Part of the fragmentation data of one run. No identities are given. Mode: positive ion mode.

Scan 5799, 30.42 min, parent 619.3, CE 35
{602.3,100 592.3,23 457.2,14 591.7,9 456.1,9 601.3,9 574.3,8 439.2,4}

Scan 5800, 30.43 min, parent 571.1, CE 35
{419.1,100 393.1,25 420.1,21 571.2,8 394.2,6 435.1,5}

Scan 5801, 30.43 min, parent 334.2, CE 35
{278.0,100 244.1,46}

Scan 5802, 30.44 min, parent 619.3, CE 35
{603.2,100 593.2,24 458.2,7 575.2,7 457.1,5 414.2,4}

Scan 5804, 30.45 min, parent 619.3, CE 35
{601.2,100 602.3,29 591.2,25 456.2,18 592.2,8 573.2,6 438.3,5 457.3,4 464.2,4}

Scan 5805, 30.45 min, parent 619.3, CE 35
{602.2,100 592.3,26 457.2,12 574.3,6 456.2,5 591.6,5}

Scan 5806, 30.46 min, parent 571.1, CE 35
{419.1,100 393.1,24 420.2,22 571.1,10 394.2,6 445.1,5 435.1,5}

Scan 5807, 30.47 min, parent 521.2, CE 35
{255.2,100 503.2,16 273.2,15 485.2,5 315.3,4 477.3,4}

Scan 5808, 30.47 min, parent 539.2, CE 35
{197.2,100 207.2,91 455.3,72 273.3,56 291.3,41 189.2,39 521.3,21 179.1,12 445.0,12 495.1,9 255.2,8 231.1,8 520.7,7 290.6,6 161.1,5 437.1,5 419.2,5 503.2,4}

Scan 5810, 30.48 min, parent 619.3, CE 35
{601.2,100 591.2,26 602.2,25 456.1,17 573.3,7 592.3,7 438.3,5 457.2,5}

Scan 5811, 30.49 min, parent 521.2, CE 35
{255.2,100 503.3,13 273.2,13 485.2,5}

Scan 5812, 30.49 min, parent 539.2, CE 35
{197.1,100 207.3,86 455.2,70 273.2,46 291.1,40 189.2,34 521.2,21 179.2,12 445.1,9 255.2,7 231.1,6 495.3,5 503.3,5 520.4,4}

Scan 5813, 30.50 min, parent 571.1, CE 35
{419.1,100 445.2,38 420.1,22 393.1,16 571.1,11 553.1,11 446.1,9 287.1,6 435.1,4}

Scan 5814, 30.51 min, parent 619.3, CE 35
{602.3,100 592.1,32 601.5,15 457.3,14 574.1,8 456.3,5}

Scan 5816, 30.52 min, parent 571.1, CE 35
{419.2,100 445.2,55 420.1,22 446.1,17 553.1,14 393.1,10 287.2,8 554.1,5}

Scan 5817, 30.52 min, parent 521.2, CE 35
{255.2,100 503.3,13 273.2,13 485.3,5 477.3,4}

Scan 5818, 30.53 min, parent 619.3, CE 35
{601.2,100 591.4,27 456.2,17 573.2,7 590.7,6 438.3,5 464.2,4}

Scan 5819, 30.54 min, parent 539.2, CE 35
{197.2,100 207.2,99 455.2,65 273.2,57 291.1,41 189.1,38 521.2,22 179.2,14 495.2,11 445.1,9 255.2,8 520.6,8 231.1,6 161.2,5 419.2,5 437.2,5 503.2,5 235.1,4}

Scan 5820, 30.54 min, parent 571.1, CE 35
{420.1,100 446.1,75 419.1,46 445.1,29 554.1,21 421.2,17 447.2,14 571.2,13 287.1,8 288.1,6 498.3,5 555.3,5 394.2,4}

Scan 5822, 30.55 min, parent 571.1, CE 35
{419.1,100 445.1,89 420.1,25 446.1,24 553.0,20 287.1,12 554.1,7 421.2,4 393.1,4 447.2,4}

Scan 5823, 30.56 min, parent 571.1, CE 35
{420.2,100 446.1,83 419.1,58 445.2,44 571.1,28 554.1,23 421.2,17 447.1,16 287.2,9 553.1,6 288.1,5 555.2,5 394.2,4 498.2,4}

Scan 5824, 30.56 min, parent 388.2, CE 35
{370.2,100}

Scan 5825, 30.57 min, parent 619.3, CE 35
{601.2,100 591.2,36 456.2,20 573.2,8 438.2,5 464.2,4}

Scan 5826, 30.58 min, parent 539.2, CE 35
{207.2,100 197.1,93 455.3,59 273.3,54 189.2,44 291.1,42 521.1,33 179.2,16 255.1,9 503.1,7 495.4,6 231.2,6 445.0,5 437.2,5 161.2,4 529.9,4}

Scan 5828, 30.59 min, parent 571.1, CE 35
{419.1,100 445.1,86 420.1,26 553.1,20 446.2,19 287.1,11 554.2,6 421.2,5 571.1,4}

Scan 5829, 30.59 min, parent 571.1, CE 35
{420.1,100 446.1,86 419.2,48 445.2,33 554.0,28 571.1,18 421.2,16 447.2,15 287.1,8 288.1,7 555.2,5 498.2,4}

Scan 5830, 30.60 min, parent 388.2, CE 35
{370.2,100}

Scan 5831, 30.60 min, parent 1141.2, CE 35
{1015.3,100 989.2,52 770.4,43 1102.2,41 1004.2,39 960.3,38 570.7,32 1021.0,29 1122.8,29 645.9,29 1058.0,26 978.4,23 912.6,18 370.2,17 1013.3,15 731.1,15 1084.5,14 1123.4,14}

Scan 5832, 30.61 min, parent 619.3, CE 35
{601.2,100 591.2,36 456.2,20 573.2,7 464.3,5 438.2,4}

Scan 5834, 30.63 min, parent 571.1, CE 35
{419.1,100 445.1,91 420.1,26 446.1,23 553.2,19 287.1,11 421.3,6 554.2,6 447.2,4}

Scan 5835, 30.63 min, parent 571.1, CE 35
{420.2,100 446.2,94 419.1,48 445.1,40 554.1,26 421.2,21 571.2,20 447.2,15 287.1,10 288.2,6 555.2,6 498.2,4}

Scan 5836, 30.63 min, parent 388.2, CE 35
{370.2,100}

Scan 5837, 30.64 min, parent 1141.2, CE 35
{571.1,100 1014.9,69 1003.4,35 1122.2,31 1107.3,29 989.5,27 672.5,26 812.9,24 1104.9,21 743.1,21 1124.1,20 1040.4,19 1123.4,17 774.3,17 731.2,16 973.2,15 768.6,14 988.8,11}

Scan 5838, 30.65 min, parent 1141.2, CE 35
{1112.9,100 990.2,79 1101.4,68 989.6,64 1123.6,61 757.1,51 979.4,49 964.1,46 1082.9,46 1015.9,44 1106.9,42 974.3,41 1111.4,40 614.5,29 556.2,26 468.9,25 1105.6,25 920.3,22}

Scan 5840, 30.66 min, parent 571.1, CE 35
{419.1,100 445.1,89 553.1,22 420.1,21 446.2,20 421.2,15 287.1,10 447.2,9 554.1,7 497.2,4}

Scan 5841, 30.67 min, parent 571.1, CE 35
{420.2,100 446.1,88 419.1,80 421.2,60 445.1,59 571.1,48 447.1,36 554.2,23 395.2,17 287.1,12 553.2,9 437.0,7 555.2,7 288.1,6 498.2,5}

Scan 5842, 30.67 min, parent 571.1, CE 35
{421.2,100 447.2,60 395.1,29 420.2,19 446.1,16 422.2,12 437.1,11 555.1,9 448.2,7 419.1,6 445.0,5}

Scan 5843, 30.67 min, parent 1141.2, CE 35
{1015.0,100 989.3,99 1091.8,64 1122.6,55 571.1,48 963.6,47 1046.5,45 1096.4,42 876.0,25 1125.4,25 1105.4,22 419.5,21 1124.0,20 816.6,19 713.4,18 722.5,18 1015.8,17 1037.9,15}

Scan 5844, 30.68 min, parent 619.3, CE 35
{601.2,100 591.2,32 456.2,18 573.3,8 482.3,7 464.2,5 438.2,5}

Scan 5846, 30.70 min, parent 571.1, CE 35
{419.1,100 445.1,90 421.2,52 447.2,29 420.1,26 446.2,21 553.1,19 395.4,13 287.2,11 437.1,8 554.2,7 394.7,6 393.0,4}

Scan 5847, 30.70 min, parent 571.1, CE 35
{421.2,100 447.2,66 395.1,37 420.5,21 437.1,13 422.2,13 446.3,12 448.1,7 555.2,6 419.2,4 396.2,4 287.2,4}

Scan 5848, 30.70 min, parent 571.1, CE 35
{421.2,100 447.1,54 420.1,37 446.1,33 395.1,32 419.1,29 445.2,21 571.2,19 437.1,11 554.1,10 287.2,6 555.2,6}

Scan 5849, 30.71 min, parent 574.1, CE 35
{422.1,100 421.2,76 448.1,60 447.1,42 395.1,31 396.1,30 438.1,9 437.0,9 423.1,7 556.2,6 420.5,6 449.1,4}

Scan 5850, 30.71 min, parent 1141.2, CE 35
{1015.3,100 623.4,46 1123.4,35 1076.2,33 1103.9,31 973.1,31 1096.8,31 1127.2,31 996.7,30 1106.6,28 946.1,23 978.5,22 960.5,21 989.1,20 730.5,20 531.4,19 902.1,18 832.5,16}

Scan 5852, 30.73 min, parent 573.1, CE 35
{421.2,100 571.2,67 447.1,57 419.2,37 395.2,33 445.1,30 422.2,26 420.2,18 448.1,16 446.1,13 437.1,9 396.2,7 287.2,7 553.1,6 555.2,4}

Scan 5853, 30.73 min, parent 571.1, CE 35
{419.1,100 445.1,81 420.1,23 553.1,19 446.1,19 571.1,14 287.1,9 554.2,6 393.1,4 497.2,4}

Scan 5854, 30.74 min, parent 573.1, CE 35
{422.2,100 448.1,62 421.2,62 447.1,36 396.2,33 395.2,24 438.1,8 437.1,8 423.2,7 556.2,6 449.2,5}

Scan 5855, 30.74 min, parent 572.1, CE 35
{421.2,100 447.2,59 395.2,33 420.2,23 446.1,19 419.1,18 445.1,14 437.1,11 287.1,5 554.1,5 555.2,5 405.1,4 572.3,4}

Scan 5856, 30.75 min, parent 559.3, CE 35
{422.2,100 396.3,9}

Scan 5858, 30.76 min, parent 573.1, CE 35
{421.2,100 447.1,56 571.1,53 395.2,37 419.1,28 422.1,26 445.1,24 420.4,22 448.2,17 446.1,11 437.2,9 396.1,8 553.1,7 287.1,6 555.2,6 423.2,4}

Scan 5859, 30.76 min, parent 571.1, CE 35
{419.2,100 445.1,76 420.1,21 446.2,19 553.1,18 571.1,14 287.1,9 554.1,6 410.3,6}

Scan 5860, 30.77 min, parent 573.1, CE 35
{422.2,100 448.1,54 421.2,40 396.2,30 447.3,24 395.1,15 423.3,8 438.1,7 449.1,6 556.2,5 437.2,4 538.2,4}

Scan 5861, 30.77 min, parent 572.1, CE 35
{421.2,100 447.2,61 395.1,34 446.2,19 420.2,18 419.3,15 445.2,10 437.1,9 555.2,5 410.3,5 554.2,5}

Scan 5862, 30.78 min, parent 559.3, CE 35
{422.3,100 396.3,9}

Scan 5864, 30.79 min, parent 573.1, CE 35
{421.2,100 571.2,55 447.2,46 419.2,33 395.1,31 445.1,25 422.2,24 446.4,15 420.2,14 448.1,12 410.2,9 437.1,8 287.2,7 553.1,6 396.3,6 555.2,5}

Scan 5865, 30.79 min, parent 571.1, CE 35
{419.1,100 445.1,77 420.1,25 553.1,21 446.2,18 571.2,16 410.3,14 287.1,10 409.4,7 554.3,5}

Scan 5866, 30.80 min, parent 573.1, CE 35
{422.2,100 421.2,66 448.2,59 447.1,38 396.2,30 395.2,26 438.1,6 556.2,6 437.1,6 423.3,5 538.2,5}

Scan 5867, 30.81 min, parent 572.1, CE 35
{421.2,100 447.1,60 395.1,37 420.3,34 419.1,31 446.2,25 445.2,24 410.3,19 554.2,7 437.2,7 409.2,7 553.2,7 287.2,5 555.2,5 411.3,5 537.2,5}

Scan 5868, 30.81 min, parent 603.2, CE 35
{571.1,100}

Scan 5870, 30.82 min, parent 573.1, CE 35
{421.2,100 571.1,72 447.1,57 419.1,39 395.1,34 445.2,31 420.3,22 422.2,20 410.2,19 448.2,14 446.1,13 287.1,9 396.2,8 553.1,7 437.1,7 409.2,7 555.1,6 554.2,5}

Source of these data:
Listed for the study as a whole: Physcomitrium patens, blank sample
Acquired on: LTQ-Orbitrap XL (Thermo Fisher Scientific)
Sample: organism: Physcomitrium patens; tissue: gametophore; treatment: control; strain: Gransden
Data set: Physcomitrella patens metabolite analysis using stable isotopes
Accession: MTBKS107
